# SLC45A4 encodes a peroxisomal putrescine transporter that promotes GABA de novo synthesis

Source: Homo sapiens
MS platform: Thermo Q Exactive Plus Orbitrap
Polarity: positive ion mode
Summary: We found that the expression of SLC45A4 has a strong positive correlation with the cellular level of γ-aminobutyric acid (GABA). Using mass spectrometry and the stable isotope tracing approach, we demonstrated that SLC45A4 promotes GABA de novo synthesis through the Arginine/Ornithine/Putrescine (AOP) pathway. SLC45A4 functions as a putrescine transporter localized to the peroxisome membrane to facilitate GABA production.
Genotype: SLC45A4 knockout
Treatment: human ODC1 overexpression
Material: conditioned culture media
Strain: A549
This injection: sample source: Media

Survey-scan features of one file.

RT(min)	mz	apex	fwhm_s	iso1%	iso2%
2.53	137.065	7.6e4	8	-	-
2.54	150.055	1.8e5	9	-	-
2.55	140.068	4.5e4	63	-	-
2.55	169.069	4.7e4	9	-	-
2.56	101.108	5.2e4	12	-	-
2.58	342.168	3.9e4	9	-	-
2.60	403.101	3.8e4	64	-	-
2.64	258.030	4.9e4	62	-	-
2.64	369.311	4.5e4	9	-	-
2.64	158.097	4.1e4	32	-	-
2.70	176.997	7.9e4	69	-	-
2.71	301.056	4.8e4	69	-	-
2.71	121.065	3.9e4	63	-	-
2.73	555.890	4.2e4	12	-	-
2.74	268.104	4.5e4	7	-	-
2.76	204.102	6.3e4	9	-	-
2.77	227.991	5.1e4	61	-	-
2.78	159.028	1.7e5	8	-	-
2.80	163.983	4.2e4	58	-	-
2.81	239.089	6.6e4	103	-	-
2.81	341.252	4.3e4	77	-	-
2.84	197.968	4.5e4	62	-	-
2.85	163.100	3.7e4	61	-	-
2.86	528.180	4.9e4	12	-	-
2.89	595.935	1.2e5	3	-	-
2.89	619.882	1.1e5	8	24	-
2.89	540.890	6.5e4	8	-	-
2.89	555.890	6.3e4	12	-	-
2.89	550.915	5.6e4	14	-	-
2.89	94.066	3.7e4	64	-	-
2.89	495.868	3.7e4	4	-	-
2.89	576.910	2.0e5	6	20	-
2.89	588.959	1.4e5	6	-	-
2.89	567.941	4.6e4	5	-	-
2.91	595.912	4.3e4	5	-	-
2.91	478.860	4.7e4	14	-	-
2.91	536.886	4.4e4	5	-	-
2.93	121.040	9.0e4	10	-	-
2.96	240.180	3.8e4	40	-	-
2.97	354.264	3.8e4	4	-	-
3.01	127.073	4.7e4	10	-	-
3.02	246.170	7.6e4	14	-	-
3.07	338.108	4.0e4	62	-	-
3.09	197.961	4.5e4	4	-	-
3.09	230.989	9.4e4	90	-	-
3.09	214.943	6.4e4	6	-	-
3.09	216.940	4.7e4	4	-	-
3.10	80.948	1.9e5	9	-	-
3.10	187.058	5.6e4	4	-	-
3.10	243.064	4.6e4	16	-	-
3.10	178.986	3.7e4	37	-	-
3.12	198.011	1.3e5	31	-	-
3.12	156.984	1.1e5	31	-	-
3.12	716.025	8.2e4	7	-	-
3.12	233.099	6.7e4	6	-	-
3.12	722.016	4.8e4	7	-	-
3.12	168.961	4.2e4	30	-	-
3.12	123.081	3.8e4	13	-	-
3.14	612.942	7.4e4	6	-	-
3.14	714.028	3.9e4	5	-	-
3.14	192.123	3.7e4	61	-	-
3.14	619.882	1.3e5	2	-	-
3.14	550.915	1.2e5	2	-	-
3.14	555.890	1.1e5	4	-	-
3.14	116.046	9.8e4	23	-	-
3.14	567.942	7.7e4	2	-	-
3.14	158.056	7.5e4	23	-	-
3.14	478.860	7.4e4	2	-	-
3.14	419.315	7.3e4	9	-	-
3.14	183.102	6.4e4	293	-	-
3.14	586.963	6.0e4	3	-	-
3.14	256.263	5.5e4	25	-	-
3.14	174.957	5.2e4	27	-	-
3.14	309.217	4.7e4	142	-	-
3.14	284.295	4.5e4	22	-	-
3.14	344.207	4.1e4	25	-	-
3.14	211.984	3.8e4	9	-	-
3.15	215.983	7.8e4	30	-	-
3.15	222.113	4.2e4	38	-	-
3.16	115.062	4.9e4	78	-	-
3.16	305.157	4.1e4	16	-	-
3.16	323.197	3.8e4	40	-	-
3.16	200.237	3.7e4	6	-	-
3.16	251.041	4.6e4	18	-	-
3.16	214.036	4.4e4	6	-	-
3.17	211.118	6.4e4	9	-	-
3.17	158.067	4.0e4	19	-	-
3.19	223.046	5.4e4	21	-	-
3.19	220.118	4.4e4	71	-	-
3.20	707.075	8.2e4	19	-	-
3.20	554.057	6.6e4	16	-	-
3.20	552.060	6.5e4	15	-	-
3.20	551.062	5.4e4	13	-	-
3.22	716.061	6.8e4	15	-	-
3.22	338.050	1.4e5	19	-	-
3.22	714.064	1.1e5	16	-	-
3.22	342.044	5.4e4	17	-	-
3.22	291.253	3.7e4	14	-	-
3.23	340.047	1.1e5	19	-	-
3.23	391.053	4.2e4	15	-	-
3.24	446.054	8.9e4	17	-	-
3.24	336.053	6.9e4	19	-	-
3.24	721.055	5.2e4	18	-	-
3.26	448.051	5.9e4	18	-	-
3.27	444.057	6.9e4	19	-	-
3.29	253.128	4.0e4	49	-	-
3.29	719.058	1.4e5	20	-	-
3.29	710.071	4.8e4	14	-	-
3.29	179.041	4.3e4	14	-	-
3.30	252.171	4.3e4	17	-	-
3.30	177.044	3.8e4	15	-	-
3.31	553.059	6.7e4	16	-	-
3.36	232.047	6.9e4	28	-	-
3.36	174.113	4.0e4	84	-	-
3.36	194.010	3.7e4	22	-	-
3.37	113.054	4.5e4	23	-	-
3.37	146.118	3.9e4	8	-	-
3.38	141.041	1.7e5	22	-	-
3.40	118.061	5.0e4	11	-	-
3.40	250.057	9.5e4	21	-	-
3.40	720.019	6.6e4	15	-	-
3.40	214.036	4.9e4	13	-	-
3.40	184.035	4.5e4	13	-	-
3.41	222.062	6.1e4	10	-	-
3.41	234.170	4.5e4	63	-	-
3.41	249.073	1.4e5	12	-	-
3.41	113.035	6.2e4	24	-	-
3.42	198.062	6.7e4	9	-	-
3.42	241.094	5.8e4	13	-	-
3.42	580.909	4.2e4	6	-	-
3.43	139.061	1.7e5	33	-	-
3.43	221.078	1.5e5	9	-	-
3.43	156.040	1.4e5	17	-	-
3.43	274.201	1.1e5	11	-	-
3.43	718.022	9.4e4	14	-	-
3.43	209.987	5.7e4	30	-	-
3.43	95.024	4.2e4	119	-	-
3.43	152.057	1.5e5	5	-	-
3.43	143.056	9.7e4	25	-	-
3.43	202.144	4.4e4	91	-	-
3.44	130.061	4.6e4	62	-	-
3.44	722.017	4.5e4	9	-	-
3.44	172.097	4.3e4	60	-	-
3.44	650.396	4.1e4	11	-	-
3.44	156.102	4.0e4	60	-	-
3.44	137.046	1.9e5	102	-	-
3.44	140.045	6.9e4	16	-	-
3.44	188.128	6.2e4	12	-	-
3.44	90.055	3.8e4	17	-	-
3.45	170.118	1.1e5	21	-	-
3.45	183.051	1.1e5	10	-	-
3.46	156.088	4.7e4	25	-	-
3.46	158.981	4.0e4	29	-	-
3.46	155.076	3.8e4	12	-	-
3.46	189.074	8.3e4	8	-	-
3.47	297.217	1.2e5	18	-	-
3.47	82.946	7.3e4	23	-	-
3.47	243.064	4.5e4	23	-	-
3.48	157.076	4.1e4	8	-	-
3.49	266.160	4.0e4	4	-	-
3.49	201.073	1.2e5	35	-	-
3.49	392.264	4.2e4	15	-	-
3.49	207.018	4.1e4	33	-	-
3.50	214.943	7.3e4	14	-	-
3.50	216.940	4.6e4	15	-	-
3.50	88.040	3.8e4	43	-	-
3.50	121.065	3.8e4	46	-	-
3.50	197.961	3.8e4	11	-	-
3.50	126.066	3.8e4	24	-	-
3.53	173.916	3.7e4	12	-	-
3.54	536.886	3.9e4	7	-	-
3.54	291.253	3.7e4	20	-	-
3.56	199.073	4.0e4	45	-	-
3.66	135.114	5.1e4	10	-	-
3.68	158.097	3.7e4	74	-	-
3.70	103.055	9.7e4	12	-	-
3.71	138.055	8.0e4	18	-	-
3.74	163.100	3.8e4	26	-	-
3.75	121.084	1.1e5	13	-	-
3.76	176.997	6.0e4	39	-	-
3.79	392.288	3.7e4	13	-	-
3.79	181.015	4.4e4	35	-	-
3.80	184.046	4.2e4	34	-	-
3.81	88.040	3.8e4	14	-	-
3.83	203.995	5.4e4	34	-	-
3.83	146.019	3.8e4	20	-	-
3.83	555.890	1.5e5	3	-	-
3.83	567.942	8.9e4	3	-	-
3.83	593.938	6.9e4	3	-	-
3.83	556.886	6.1e4	5	-	-
3.83	240.028	6.0e4	31	-	-
3.83	657.944	5.9e4	5	-	-
3.83	586.964	5.5e4	7	-	-
3.83	617.887	5.1e4	2	-	-
3.83	243.083	4.4e4	57	-	-
3.83	596.914	4.2e4	2	-	-
3.83	574.937	4.1e4	2	-	-
3.83	226.165	3.8e4	40	-	-
3.83	403.101	3.7e4	16	-	-
3.84	301.056	5.1e4	36	-	-
